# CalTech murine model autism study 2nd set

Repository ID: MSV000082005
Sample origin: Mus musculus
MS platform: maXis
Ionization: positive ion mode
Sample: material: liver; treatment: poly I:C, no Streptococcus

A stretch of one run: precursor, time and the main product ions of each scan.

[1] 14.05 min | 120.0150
# mz	height
96.991	1097
100.969	839
105.015	1032
107.007	2451
108.016	3096
110.013	1194
110.972	806
111.968	581
113.963	581
116.013	968
116.924	677
116.962	1387
120.016	10000

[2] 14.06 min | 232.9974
# mz	height
115.958	1359
131.929	616
134.972	1381
138.985	658
143.964	594
145.969	1763
146.975	1804
148.990	1465
149.967	594
149.983	679
150.941	892
156.960	679
161.961	658
162.964	849
163.954	552
163.982	1274
164.983	4968
174.977	1338
179.971	870
180.891	552
180.981	913
186.937	849
187.999	1189
190.964	1804
190.985	2803
191.974	3120
192.981	10000
206.924	743
206.992	573
208.972	3291
209.958	1592
209.985	2527
210.985	637
211.936	573
219.942	658
225.047	828

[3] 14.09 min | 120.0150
# mz	height
86.969	1371
87.943	766
88.968	2057
88.997	1008
92.003	1936
99.007	847
101.988	1411
102.006	1331
106.012	1250
107.005	1693
108.013	3145
110.011	968
111.009	5361
111.961	1008
113.962	968
116.965	887
120.015	10000

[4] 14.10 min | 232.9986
# mz	height
113.962	1115
115.957	737
116.963	648
132.959	989
134.973	773
142.958	522
144.957	737
145.964	917
148.953	414
148.989	2338
151.978	612
161.964	935
162.972	2051
163.944	540
163.979	1205
164.984	4263
168.921	486
174.967	414
174.983	665
178.964	828
180.976	792
183.938	432
189.128	504
190.972	845
191.972	2177
192.981	10000
193.038	414
193.979	684
205.993	450
206.987	504
207.959	558
208.973	971
209.983	1385
210.921	468
211.917	396
217.006	558

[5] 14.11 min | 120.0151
# mz	height
88.950	263
88.968	346
92.898	249
97.011	554
99.009	319
100.007	429
100.973	263
101.008	346
102.010	277
104.012	457
105.000	332
105.021	429
106.970	374
107.010	596
108.015	1829
109.019	346
111.010	1025
111.971	291
113.964	402
114.017	443
116.962	568
117.023	457
120.015	10000

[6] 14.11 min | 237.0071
# mz	height
116.966	1381
145.967	842
151.981	1246
153.991	1616
155.939	1077
155.973	1111
156.951	1381
157.039	808
157.974	808
158.960	842
159.977	1212
161.986	1279
163.979	3635
164.931	1482
164.964	977
164.985	10000
165.989	1077
168.954	1616
169.938	1986
177.006	1044
177.989	2323
178.056	909
178.964	875
181.988	2559
191.002	2323
194.979	1718
195.021	1886
197.005	842
197.985	1010
207.008	1414
208.003	5254
209.037	943
209.993	977
213.923	1953
231.931	1313
237.010	2020

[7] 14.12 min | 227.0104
# mz	height
112.974	703
113.964	3757
114.968	1865
115.974	622
117.942	811
125.960	622
128.950	2028
134.076	1000
135.947	676
139.987	946
143.962	784
146.956	946
156.999	865
159.082	703
159.974	2162
161.940	649
161.968	3621
163.905	1000
163.940	3406
163.995	1000
165.965	730
175.037	838
179.980	1324
181.951	4729
184.984	1298
185.955	649
185.980	1460
186.955	5190
186.989	838
193.010	973
195.983	811
202.973	1135
203.991	2837
204.967	10000
205.974	1189
219.859	784

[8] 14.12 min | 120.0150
# mz	height
88.003	632
88.969	867
90.946	492
96.994	421
98.001	797
101.005	1124
108.015	1499
111.006	2225
113.959	1171
116.961	750
120.013	10000

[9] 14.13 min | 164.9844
# mz	height
75.044	828
84.957	1274
88.969	573
90.948	955
116.963	541
117.961	637
119.976	1370
120.013	701
120.077	892
120.978	573
124.978	701
125.978	1115
127.942	669
132.028	764
133.968	732
140.972	1274
141.025	382
144.963	1370
144.983	1210
145.930	1019
146.078	892
146.976	828
162.003	796
164.985	10000

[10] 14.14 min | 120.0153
# mz	height
78.930	566
82.998	813
94.946	566
100.973	813
105.009	1084
108.015	911
108.911	542
111.010	2488
111.941	665
111.964	640
113.962	591
120.016	10000

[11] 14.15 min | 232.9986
# mz	height
100.969	798
102.945	406
113.966	527
114.055	422
133.972	437
134.975	406
136.956	572
141.991	482
144.961	1295
145.963	677
146.976	527
147.013	422
148.990	2786
157.993	1024
162.968	2229
162.989	708
163.979	467
164.982	3403
174.978	406
178.010	422
179.970	572
180.981	663
182.975	587
190.959	1250
190.984	1716
191.976	1490
192.020	482
192.980	10000
193.976	497
194.001	542
208.973	3103
209.984	2260
210.973	512
211.934	452
213.958	617
215.107	572

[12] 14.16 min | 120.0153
# mz	height
88.969	408
91.948	247
96.011	396
100.939	235
101.014	297
105.013	384
107.006	569
108.016	297
109.014	309
111.968	309
113.001	421
118.064	272
120.015	10000

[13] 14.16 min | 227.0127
# mz	height
83.087	1530
96.886	1921
113.962	1882
114.970	3020
125.058	1255
127.973	1216
128.951	2903
131.974	3765
136.942	1216
139.989	1137
140.994	1333
142.963	1294
143.960	1882
144.972	1921
145.935	1530
153.959	2471
157.993	1647
159.973	1647
160.987	1921
161.950	1177
161.967	1333
163.942	8159
170.028	1255
173.003	1530
174.990	1255
180.994	1294
181.949	5215
184.952	3020
184.989	3452
185.983	2196
186.957	10000
187.037	1177
191.033	1372
202.970	2079
204.002	2666
204.968	8706

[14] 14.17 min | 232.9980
# mz	height
83.087	421
90.946	573
114.972	353
116.959	892
117.964	522
132.961	640
144.959	370
145.967	1027
145.987	404
146.967	1128
148.989	1111
150.950	404
151.975	353
154.988	640
162.967	2172
163.081	573
163.974	1498
164.983	4395
174.976	404
176.004	387
180.975	454
181.978	320
186.149	522
188.984	387
190.966	875
190.980	808
191.971	2861
192.982	10000
199.992	438
206.070	573
208.945	421
208.972	1229
209.982	3215
210.939	404
211.938	421
212.989	707

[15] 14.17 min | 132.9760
# mz	height
86.096	3492
90.947	948
93.020	1594
97.005	1035
100.948	1939
101.009	1681
102.033	1207
106.006	1120
112.032	1594
113.963	10000
114.969	948
115.036	1250
115.937	948
115.962	1336
120.023	1336
121.836	733
121.955	948
122.020	4310
123.965	733

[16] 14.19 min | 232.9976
# mz	height
85.949	482
116.968	1411
118.979	750
125.964	464
131.955	679
131.976	589
144.956	1214
144.977	518
145.966	964
146.977	571
148.992	3035
151.979	643
157.965	482
157.988	893
162.969	3821
163.976	1018
164.981	3374
169.944	679
177.993	446
178.963	714
179.969	1304
182.993	536
189.007	607
190.965	2053
191.971	3750
192.929	464
192.981	10000
197.131	464
197.984	518
203.962	554
206.960	500
208.974	3840
209.981	3787
210.991	1196
216.980	446
228.961	500

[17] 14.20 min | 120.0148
# mz	height
74.947	513
84.013	699
95.942	536
98.001	629
102.940	466
107.015	816
108.012	1655
108.958	536
108.996	652
111.014	1072
113.965	1328
115.006	513
116.964	1748
120.014	10000

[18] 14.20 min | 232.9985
# mz	height
100.971	982
113.962	1603
116.962	461
118.941	641
125.002	521
128.951	441
129.999	501
133.965	801
134.978	681
139.932	801
142.964	742
145.965	1262
148.991	1262
149.013	501
151.978	1283
157.994	742
160.957	681
162.966	3025
162.997	742
163.980	662
164.984	4929
170.955	721
174.154	601
179.974	762
186.954	481
190.965	1082
190.981	822
191.970	1323
192.979	10000
193.935	481
193.982	1362
205.970	421
208.974	3687
209.987	962
217.110	481
218.958	521

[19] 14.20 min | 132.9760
# mz	height
80.992	1320
84.046	553
86.095	1617
89.937	596
91.948	809
96.010	1021
100.967	809
112.027	2595
113.963	10000
114.957	936
120.026	1234
122.003	681
122.022	1404
123.015	2766
126.032	1362
129.943	1532
130.972	1191
132.974	1447

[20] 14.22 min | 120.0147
# mz	height
77.035	902
90.950	639
97.010	677
98.001	602
101.007	4436
105.011	1165
107.004	902
107.888	1428
108.012	1316
108.950	789
111.009	3496
111.965	1015
116.010	902
116.955	1090
120.017	10000

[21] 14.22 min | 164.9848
# mz	height
84.959	1335
103.946	972
103.982	1458
108.958	607
115.952	445
118.965	486
119.031	850
119.972	1538
120.015	1093
121.963	850
125.992	1215
128.969	1538
131.939	810
132.955	526
136.948	729
140.987	1335
142.968	1012
144.001	2267
146.971	648
150.974	810
155.018	1215
159.963	972
164.984	10000

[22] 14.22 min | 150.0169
# mz	height
89.059	3333
93.021	3424
106.030	2343
116.966	1892
121.963	1712
126.969	6035
128.023	2163
132.101	10000
132.957	1892
133.090	2343
137.973	2163
138.024	3153
140.952	5498
144.043	2253
146.032	1441
150.015	5317

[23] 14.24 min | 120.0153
# mz	height
74.953	364
79.000	667
99.013	485
100.938	444
100.971	606
106.011	545
108.017	505
111.010	4202
112.029	364
116.963	707
120.016	10000

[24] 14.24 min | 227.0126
# mz	height
85.064	1123
89.939	1812
104.952	942
113.961	2791
114.970	1414
117.980	2029
119.953	2355
128.949	1957
131.975	2283
141.002	906
141.959	942
141.990	1051
142.966	978
143.963	1196
145.932	2391
146.960	1232
157.990	2463
161.970	3008
163.940	4602
163.963	1087
168.963	1014
175.002	978
175.038	1414
179.988	1160
181.951	2428
184.949	4131
184.992	2573
185.891	1014
186.958	8730
187.986	1087
202.967	1051
204.969	10000
205.997	1123
208.081	1340
208.102	1123
209.001	1014

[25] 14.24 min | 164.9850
# mz	height
84.960	2012
91.943	1183
100.935	828
101.021	444
108.940	1036
112.028	887
113.055	740
114.059	917
115.959	533
116.950	592
119.016	977
120.016	1154
121.965	533
125.986	2190
131.975	917
134.970	621
141.031	1006
143.994	1124
145.051	799
146.953	710
146.976	1301
150.979	444
151.949	1361
153.058	917
153.951	651
162.007	681
164.986	10000

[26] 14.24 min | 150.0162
# mz	height
82.944	3457
86.050	1975
93.035	2593
100.020	2839
107.951	2716
114.961	3457
122.018	3829
128.026	4196
131.950	4075
132.107	4321
132.957	2345
140.941	2593
144.986	1358
145.964	2098
146.993	2593
150.014	10000

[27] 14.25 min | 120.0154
# mz	height
96.938	573
98.005	1179
98.130	510
102.016	701
102.944	1338
105.010	923
111.010	892
114.970	573
116.013	732
116.963	2134
120.015	10000

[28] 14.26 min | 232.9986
# mz	height
90.948	347
91.040	468
115.954	498
116.965	1118
133.966	1299
134.977	498
144.956	1178
145.947	453
146.996	347
148.991	544
151.976	846
154.997	423
157.989	453
158.951	393
160.914	423
160.954	317
161.980	483
162.974	1118
163.975	1436
164.984	4441
173.982	363
176.038	378
188.983	755
190.920	665
190.977	1707
191.971	3716
192.980	10000
194.942	332
200.991	347
204.965	363
208.974	1979
209.951	725
209.984	2145
210.991	332
214.982	332
221.882	363

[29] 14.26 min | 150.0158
# mz	height
84.956	760
105.030	1203
117.057	1013
121.966	1709
122.018	1582
128.964	1013
131.999	1962
140.021	2088
140.948	2659
146.029	1582
146.974	3418
150.014	10000

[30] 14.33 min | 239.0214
# mz	height
85.102	618
88.037	883
95.084	647
105.035	1000
108.957	706
129.972	765
133.967	1442
149.013	647
151.978	647
158.978	735
163.980	2059
164.986	1736
168.976	735
170.972	676
173.091	618
177.990	4795
181.987	1530
182.962	647
182.993	647
187.921	853
189.991	647
192.005	1235
192.994	1147
198.938	676
198.990	1030
208.002	3059
213.004	676
214.930	2059
215.912	765
215.975	941
216.971	853
221.935	912
223.952	735
234.082	794
234.989	1147
239.022	10000

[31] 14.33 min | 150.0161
# mz	height
88.074	2361
90.906	2084
113.963	2777
114.080	4722
116.963	2361
122.019	6249
127.011	3472
127.979	3333
131.000	2222
131.049	2361
131.086	3333
132.103	2638
133.964	2222
135.021	5415
135.105	3751
140.951	3751
141.939	3890
141.956	3890
146.984	5000
150.016	10000

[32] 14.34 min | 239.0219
# mz	height
89.060	1674
98.985	934
112.033	1050
126.021	1245
129.967	973
133.967	1595
135.902	973
145.967	2062
151.971	1050
155.977	1050
163.976	1713
164.986	3579
165.993	2725
168.970	1089
170.976	1012
176.998	1206
177.992	8286
178.992	1790
181.008	973
187.987	973
188.985	1089
190.000	934
190.998	2335
192.004	934
192.983	1089
193.991	973
196.957	934
196.981	2062
200.007	934
204.941	1245
208.003	2101
211.949	973
221.049	1245
234.990	2878
235.904	1245
239.018	10000

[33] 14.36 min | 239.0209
# mz	height
115.953	3057
116.966	669
134.976	1625
135.949	701
136.968	955
145.041	764
146.972	860
149.013	860
157.045	1083
163.078	764
163.977	2007
164.985	4968
167.989	892
170.977	828
171.920	796
177.991	10000
182.996	828
189.983	828
190.999	2739
191.968	764
192.004	2261
192.984	892
195.045	892
197.984	732
200.990	1592
204.940	988
206.993	701
207.968	701
207.998	3472
216.011	1528
216.920	764
216.978	1560
221.072	796
222.079	988
234.994	2389
239.022	7832

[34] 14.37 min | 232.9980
# mz	height
113.964	1335
115.957	1141
116.967	995
128.954	777
133.966	1190
134.964	679
136.933	995
136.952	801
141.959	801
143.949	679
144.954	1335
145.965	1577
146.976	607
147.962	777
148.986	1116
149.013	825
151.969	704
161.985	728
162.968	2524
164.983	4927
175.066	753
175.992	583
179.972	656
183.993	656
190.962	3374
191.970	1771
192.978	10000
193.917	801
193.985	631
197.193	679
205.008	631
206.894	631
208.978	3035
209.870	656
209.987	1481
211.020	679

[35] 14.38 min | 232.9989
# mz	height
105.968	1337
115.052	1035
116.946	1207
116.967	1207
118.970	905
130.943	1035
132.966	1250
133.964	1078
144.960	4785
145.962	3750
146.969	2069
146.999	1207
148.994	862
161.962	2932
162.974	7373
163.970	1164
164.982	3447
176.969	1078
178.965	1078
179.975	1466
186.980	1121
188.923	1035
190.964	4827
191.973	3621
192.979	10000
193.927	2026
194.975	905
204.011	905
205.989	948
207.053	1293
207.965	1724
208.975	4697
209.981	4138
210.970	905
211.941	1035
213.923	905

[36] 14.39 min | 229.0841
# mz	height
90.947	693
103.957	838
113.964	1416
114.971	2747
124.120	665
124.969	693
128.947	1387
135.946	1735
136.974	867
141.957	1908
145.055	838
145.931	2225
145.952	954
147.045	751
147.948	809
153.918	751
156.009	1243
159.969	1619
163.939	4565
166.010	693
175.042	1300
181.951	4277
182.913	809
184.943	954
185.011	809
186.956	7632
187.043	693
187.076	723
190.995	1156
193.011	838
196.125	867
200.998	925
204.968	10000
206.996	809
209.063	1041
229.086	3525

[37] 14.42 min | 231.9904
# mz	height
115.039	925
115.957	961
116.964	997
128.950	1423
129.947	997
131.974	890
135.943	783
140.991	1353
144.957	1317
146.960	747
147.958	854
148.992	1103
149.988	1317
157.986	1921
161.967	2170
162.971	5269
164.987	1672
171.141	890
173.994	747
174.048	997
174.998	1459
176.968	1637
179.982	1494
180.971	925
189.985	2313
190.985	1246
191.975	3096
192.979	10000
196.979	1174
201.046	997
207.966	2349
208.968	1566
209.950	1602
209.982	1602
210.987	783
213.950	890

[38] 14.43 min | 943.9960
# mz	height
438.878	1135
492.108	1043
545.892	429
568.741	583
585.618	736
594.175	522
614.736	644
615.783	736
659.166	583
693.712	583
710.185	981
710.687	552
712.408	951
723.266	675
736.057	706
747.691	338
760.853	583
761.386	1013
763.133	859
769.712	675
777.688	828
787.229	583
804.725	522
807.738	706
811.743	736
818.218	552
822.748	798
894.230	736
921.884	399
923.032	460
927.775	859
934.624	429
943.996	10000

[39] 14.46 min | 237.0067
# mz	height
131.000	856
133.967	651
134.974	822
135.967	856
144.962	891
145.972	1027
149.961	753
154.938	822
162.990	1713
163.968	925
164.986	10000
165.993	1610
166.965	856
169.936	1096
175.973	959
176.965	1301
177.955	959
177.992	3938
181.983	1610
189.978	1061
190.997	1335
191.814	753
196.919	925
204.999	1096
205.899	685
205.987	1472
206.993	651
208.006	788
210.042	1061
213.929	2123
214.992	685
216.963	959
219.071	685
221.019	1267
231.936	788
237.007	1335

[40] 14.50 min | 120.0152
# mz	height
89.002	1401
107.020	1014
111.004	1643
112.024	773
114.015	1063
116.938	1594
116.963	1691
120.015	10000
